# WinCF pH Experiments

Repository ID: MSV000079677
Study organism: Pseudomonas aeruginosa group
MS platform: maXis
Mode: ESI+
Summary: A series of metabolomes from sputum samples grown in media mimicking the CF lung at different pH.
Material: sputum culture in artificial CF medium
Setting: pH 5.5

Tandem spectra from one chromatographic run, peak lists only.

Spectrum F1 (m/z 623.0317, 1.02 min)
```
140.062	186
189.992	235
294.881	193
384.458	231
435.048	231
476.007	193
477.996	179
480.812	186
503.601	186
540.003	463
557.997	288
611.714	189
620.937	196
623.028	999
```

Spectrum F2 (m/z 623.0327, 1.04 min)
```
99.042	260
172.073	243
189.086	231
274.308	239
349.976	231
354.920	227
355.212	264
413.966	243
446.978	214
477.987	206
493.804	210
494.056	269
539.992	512
623.025	999
```

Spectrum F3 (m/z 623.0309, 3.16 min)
```
113.088	394
120.084	424
129.104	418
152.053	357
156.080	418
292.922	406
372.977	418
396.145	339
452.302	339
458.125	442
478.031	363
519.018	345
540.001	363
623.022	999
```

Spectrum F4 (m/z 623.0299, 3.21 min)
```
175.124	516
245.120	540
291.922	483
336.961	443
455.978	507
471.245	459
483.007	427
512.274	492
539.993	516
540.022	975
541.006	467
558.026	999
616.758	532
623.039	927
```

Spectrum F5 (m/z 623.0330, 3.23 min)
```
103.123	321
129.104	321
282.089	345
327.225	339
353.959	356
364.830	390
413.984	316
459.329	379
478.000	350
513.233	465
540.011	511
541.422	362
564.965	362
623.027	999
```

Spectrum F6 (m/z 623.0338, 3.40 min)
```
180.075	400
227.172	445
317.128	471
338.909	374
351.987	380
354.000	406
355.786	400
381.972	426
387.094	406
395.979	380
539.995	787
551.398	426
558.011	574
623.031	999
```

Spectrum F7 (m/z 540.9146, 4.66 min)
```
153.000	248
182.073	170
200.952	166
210.072	152
352.947	869
353.952	270
354.947	826
355.948	192
379.030	495
380.038	463
381.032	999
382.035	128
538.915	208
540.909	378
```

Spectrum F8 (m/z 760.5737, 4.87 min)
```
140.071	85
184.072	999
185.075	166
298.115	100
338.126	116
350.199	100
432.043	98
437.189	100
464.983	109
510.557	90
513.854	93
514.084	85
517.113	97
603.917	112
```

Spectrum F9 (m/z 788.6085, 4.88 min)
```
184.074	999
185.068	195
222.985	138
234.094	119
240.851	165
348.939	110
427.190	133
431.287	154
464.764	135
485.027	122
577.029	140
606.548	110
614.091	145
671.282	110
```

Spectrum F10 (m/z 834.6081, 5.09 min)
```
184.071	999
185.077	103
185.095	175
240.133	132
322.849	128
344.177	105
356.259	107
397.238	111
420.235	107
427.322	111
451.115	140
595.016	101
750.817	124
823.840	130
```

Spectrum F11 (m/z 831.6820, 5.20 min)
```
138.928	108
169.794	100
184.073	999
185.077	250
187.227	118
337.976	175
435.148	95
437.189	97
468.991	138
502.055	93
504.788	106
641.069	93
687.597	106
784.497	110
```

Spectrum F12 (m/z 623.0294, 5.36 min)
```
81.060	329
190.055	314
206.148	329
227.955	350
244.267	377
250.941	314
281.236	324
292.008	309
310.232	309
393.969	350
477.990	455
540.010	774
568.852	382
623.037	999
```

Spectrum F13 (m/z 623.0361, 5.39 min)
```
112.055	344
132.100	333
209.106	339
244.260	423
253.055	350
269.948	350
282.110	418
288.288	491
360.285	333
373.961	344
477.996	367
539.987	604
600.879	395
623.031	999
```

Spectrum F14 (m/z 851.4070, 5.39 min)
```
104.106	169
119.091	198
184.075	132
224.136	141
267.166	137
281.139	150
313.162	141
339.298	160
437.194	999
438.196	230
454.885	139
491.087	146
587.029	125
664.615	139
```

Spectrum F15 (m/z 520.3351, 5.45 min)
```
105.106	117
110.073	142
125.090	115
167.060	120
177.071	117
184.077	999
265.247	117
305.054	117
309.290	120
336.867	124
339.294	142
362.889	171
380.094	176
460.826	162
```

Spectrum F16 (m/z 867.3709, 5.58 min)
```
135.010	50
244.265	40
281.092	43
314.962	40
437.282	39
449.938	43
452.251	44
452.881	48
453.165	999
454.172	489
455.174	118
456.164	107
457.176	38
571.162	40
```

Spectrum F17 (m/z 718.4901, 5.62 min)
```
233.036	119
252.264	124
265.258	148
269.265	128
296.241	136
304.166	134
304.283	999
305.278	210
326.944	115
436.995	140
437.193	513
491.122	111
577.492	130
578.544	159
```

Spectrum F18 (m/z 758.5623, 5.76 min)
```
110.014	116
119.075	120
138.051	112
184.072	999
185.080	111
281.132	133
314.329	109
353.708	116
405.080	114
438.197	114
568.789	116
574.882	109
607.101	128
754.699	120
```

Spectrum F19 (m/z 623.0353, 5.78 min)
```
122.970	543
206.151	640
209.102	524
271.226	553
290.000	669
319.228	640
361.267	767
387.999	524
437.205	999
439.409	563
445.321	553
473.220	572
547.271	563
623.038	882
```

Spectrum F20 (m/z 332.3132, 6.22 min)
```
117.995	119
118.087	129
122.076	123
122.103	140
157.059	121
172.172	121
175.106	108
193.114	108
221.196	114
284.292	999
284.357	148
285.295	157
314.862	114
330.338	148
```

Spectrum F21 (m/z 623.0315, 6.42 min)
```
133.086	999
283.019	781
300.295	554
321.204	554
321.241	697
322.276	672
381.296	554
415.002	672
443.252	823
445.269	630
479.000	789
510.570	529
540.020	705
623.035	932
```

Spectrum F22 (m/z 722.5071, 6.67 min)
```
127.150	242
131.070	403
133.087	549
177.112	575
184.073	999
221.141	244
247.203	335
291.232	581
303.041	192
309.192	204
317.255	239
322.259	204
397.235	192
578.526	249
```

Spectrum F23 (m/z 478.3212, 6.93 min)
```
114.094	141
129.088	132
133.066	141
178.016	137
208.994	139
258.900	135
293.201	137
311.998	135
317.011	176
400.266	155
420.332	153
434.373	137
449.322	141
478.319	999
```

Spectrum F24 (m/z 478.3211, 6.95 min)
```
103.984	84
133.091	81
162.931	70
164.926	78
195.075	80
273.801	85
277.176	80
303.057	122
323.267	77
345.225	108
392.982	78
434.339	94
460.148	72
478.320	999
```

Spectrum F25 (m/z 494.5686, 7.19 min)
```
108.051	137
119.100	125
133.082	164
141.087	111
155.020	170
225.176	129
235.993	106
307.103	115
309.277	113
345.370	131
373.197	108
384.147	139
385.734	119
494.570	999
```

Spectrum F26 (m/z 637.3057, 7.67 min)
```
144.104	134
191.004	137
211.122	139
265.274	150
279.142	143
307.102	137
318.268	166
336.231	141
363.286	179
393.085	296
525.189	338
581.243	999
582.246	267
637.302	217
```

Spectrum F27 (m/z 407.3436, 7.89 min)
```
121.073	111
153.130	145
184.073	447
185.080	120
264.268	161
265.172	104
265.256	126
265.288	113
301.172	113
306.181	107
314.187	109
323.250	107
335.304	107
407.341	999
```

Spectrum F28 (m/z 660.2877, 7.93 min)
```
127.090	371
184.071	382
224.057	331
264.268	371
264.310	342
324.962	331
335.211	314
356.945	337
380.352	342
502.504	752
504.426	326
521.511	466
610.396	326
660.284	999
```

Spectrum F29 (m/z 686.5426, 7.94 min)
```
109.099	151
117.092	278
133.085	496
161.122	165
164.008	149
177.112	412
184.073	999
221.132	235
271.258	146
314.123	151
343.361	187
396.785	151
403.301	156
416.249	163
```

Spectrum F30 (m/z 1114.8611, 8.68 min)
```
391.297	66
473.321	114
474.315	117
488.503	73
491.349	99
494.565	999
495.298	183
495.401	84
495.569	404
496.299	109
498.556	74
645.496	56
780.563	64
880.878	56
```
